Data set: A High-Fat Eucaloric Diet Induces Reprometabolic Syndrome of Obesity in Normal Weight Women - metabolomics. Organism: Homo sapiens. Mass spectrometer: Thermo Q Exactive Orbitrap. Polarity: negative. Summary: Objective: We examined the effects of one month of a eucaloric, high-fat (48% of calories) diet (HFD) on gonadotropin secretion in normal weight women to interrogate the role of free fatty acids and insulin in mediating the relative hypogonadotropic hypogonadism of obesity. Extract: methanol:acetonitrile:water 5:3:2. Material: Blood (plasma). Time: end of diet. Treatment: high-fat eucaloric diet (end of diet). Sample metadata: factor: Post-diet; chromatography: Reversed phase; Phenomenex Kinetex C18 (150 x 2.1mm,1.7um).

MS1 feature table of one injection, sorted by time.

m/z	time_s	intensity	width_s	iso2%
131.035	3	1.1e4	5	-
311.902	4	1.0e4	6	-
88.039	4	9.5e3	19	-
131.035	4	1.3e4	7	-
115.002	5	1.4e4	8	-
172.949	7	1.3e4	8	-
165.030	7	9.4e3	19	-
142.974	8	8.7e3	9	-
151.025	10	8.3e3	7	-
138.018	11	1.3e4	18	-
180.077	11	1.2e4	10	-
129.066	11	1.1e4	10	-
206.897	11	8.5e3	4	-
131.035	12	1.4e4	4	-
172.964	12	1.3e4	13	-
115.002	12	1.3e4	5	-
156.029	12	8.8e3	7	-
90.932	12	8.5e3	14	-
158.045	13	8.4e3	15	-
116.961	14	2.1e4	7	-
172.964	14	1.4e4	16	-
131.035	14	1.4e4	3	-
115.002	14	1.3e4	4	-
160.976	14	9.5e3	12	-
181.072	14	9.1e3	9	-
159.102	14	8.8e3	16	-
222.976	14	8.4e3	4	-
270.943	14	1.0e4	14	-
182.988	14	9.3e3	20	-
83.021	15	1.2e4	15	-
311.902	15	8.8e3	14	-
131.034	15	9.3e3	11	-
124.003	15	9.3e3	15	-
122.032	17	1.0e4	20	-
127.977	17	8.6e3	4	-
173.081	18	9.7e3	14	-
116.924	18	2.9e4	14	-
172.951	18	8.3e3	3	-
147.040	18	9.2e3	14	-
145.051	20	1.5e4	5	-
277.996	20	8.7e3	9	-
116.893	20	8.5e3	13	-
172.949	21	1.3e4	12	-
152.915	21	1.2e4	18	-
258.923	21	1.1e4	21	-
207.105	21	1.1e4	11	-
112.026	21	1.0e4	25	-
180.972	21	1.0e4	10	-
112.022	21	9.6e3	8	-
244.907	21	9.2e3	19	-
130.094	22	9.4e3	6	-
150.961	22	8.6e3	5	-
115.998	24	1.1e4	16	-
124.002	24	1.1e4	3	-
155.009	24	8.9e3	6	-
97.028	24	8.6e3	6	-
147.920	24	8.4e3	5	-
146.045	24	1.2e4	11	-
80.000	24	8.8e3	6	-
86.006	24	8.6e3	9	-
133.922	25	1.1e4	19	-
108.027	25	9.9e3	6	-
172.965	26	1.4e4	8	-
210.913	26	1.2e4	24	-
144.974	26	1.0e4	13	-
158.126	26	9.3e3	7	-
173.046	26	8.3e3	9	-
138.018	27	1.0e4	7	-
262.927	27	1.0e4	11	-
216.853	28	1.3e5	1	-
464.973	28	9.8e4	1	-
693.015	28	3.0e5	2	-
368.985	28	2.3e5	3	-
522.008	28	2.1e5	2	-
317.991	28	1.7e5	2	-
692.017	29	3.7e5	1	-
290.005	29	2.5e5	3	-
694.014	29	2.5e5	1	-
161.960	29	2.3e5	1	-
230.982	29	2.2e5	1	-
243.990	29	1.6e5	1	-
87.001	29	1.5e5	2	-
420.010	29	1.5e5	2	-
521.508	29	1.4e5	1	-
262.009	29	1.3e5	2	-
188.948	29	1.2e5	2	-
185.994	29	1.1e5	2	-
363.997	29	9.5e4	1	-
355.996	29	6.9e4	1	-
510.524	29	2.0e5	1	-
86.751	29	1.9e5	3	-
678.541	29	3.6e5	1	-
504.536	29	2.9e5	1	-
229.984	29	2.7e5	3	-
522.508	29	2.1e5	2	-
202.987	29	2.1e5	2	-
93.008	29	1.3e5	2	-
192.503	29	1.3e5	1	-
292.001	29	1.1e5	2	-
73.016	29	1.1e5	3	-
98.961	29	9.2e4	2	-
88.039	30	2.8e5	3	-
375.036	30	2.5e5	3	-
356.993	30	2.3e5	4	-
82.258	30	1.7e5	3	-
254.994	30	1.5e5	3	-
345.025	30	1.4e5	3	-
231.979	30	1.3e5	2	-
305.999	30	1.2e5	3	-
340.013	30	9.2e4	1	-
84.945	30	7.1e4	2	-
71.012	30	6.8e4	3	-
663.062	30	2.8e5	3	-
212.959	30	2.5e5	3	-
214.025	30	2.4e5	3	-
140.002	30	1.7e5	2	-
228.991	30	1.2e5	2	-
183.993	30	1.2e5	3	-
73.231	30	9.5e4	3	-
75.228	30	8.0e4	2	-
175.495	30	3.7e5	3	-
130.032	30	3.7e5	3	-
171.000	30	3.6e5	2	-
289.996	30	3.2e5	2	-
327.015	30	3.0e5	3	-
354.994	30	2.7e5	5	-
913.212	30	2.3e5	2	-
496.046	30	2.1e5	2	-
211.987	30	2.1e5	3	-
169.977	30	2.0e5	4	-
176.992	30	2.0e5	4	-
271.025	30	2.0e5	3	-
969.131	30	2.0e5	2	-
257.008	30	1.9e5	3	-
263.010	30	1.9e5	4	-
362.998	30	1.8e5	4	-
305.063	30	1.8e5	3	-
228.075	30	1.6e5	2	-
177.992	30	1.4e5	4	-
176.495	30	1.2e5	4	-
269.009	30	1.0e5	2	-
105.018	31	3.7e5	3	-
299.020	31	3.1e5	3	-
951.158	31	3.0e5	2	-
321.042	31	2.8e5	2	-
352.015	31	2.0e5	4	-
283.025	31	2.0e5	4	-
256.001	31	1.9e5	3	-
257.022	31	1.6e5	2	-
283.043	31	1.6e5	2	-
129.066	31	1.5e5	3	-
240.043	31	1.3e5	4	-
240.990	31	1.2e5	3	-
323.001	31	1.2e5	2	-
97.967	31	1.2e5	3	-
105.073	31	1.2e5	2	-
229.083	31	8.7e4	3	-
405.028	31	3.8e5	2	-
268.055	31	3.1e5	2	-
184.985	31	2.6e5	3	-
171.077	31	2.3e5	3	-
207.014	31	2.2e5	4	-
173.092	31	2.0e5	2	-
217.083	31	2.0e5	2	-
87.031	31	1.8e5	2	-
444.971	31	1.3e5	3	-
627.091	31	1.2e5	2	-
159.113	31	1.1e5	2	-
311.022	31	1.1e5	2	-
111.007	31	3.8e5	3	-
661.067	31	2.8e5	4	-
129.018	31	2.6e5	6	-
173.056	31	2.6e5	3	-
264.952	31	2.3e5	2	-
411.020	31	2.1e5	1	-
311.037	31	1.8e5	2	-
486.562	31	1.3e5	3	-
163.024	31	8.7e4	4	-
141.066	31	3.2e5	7	-
160.024	31	3.0e5	4	-
172.830	31	1.5e5	3	-
658.057	31	9.6e4	3	-
98.963	31	8.8e4	2	-
70.677	31	7.8e4	2	-
117.018	32	3.4e5	3	-
231.062	32	2.0e5	6	-
391.009	32	1.6e5	4	-
131.001	32	1.5e5	6	-
122.035	32	3.0e5	7	-
170.832	32	3.0e5	3	-
402.954	32	1.9e5	2	-
161.011	32	1.6e5	3	-
710.010	32	1.4e5	2	-
93.008	32	1.4e5	3	-
757.044	32	1.3e5	2	-
692.006	32	1.2e5	4	-
115.014	32	1.2e5	6	-
115.002	32	1.0e5	3	-
563.116	32	9.7e4	1	-
154.898	32	9.5e4	2	-
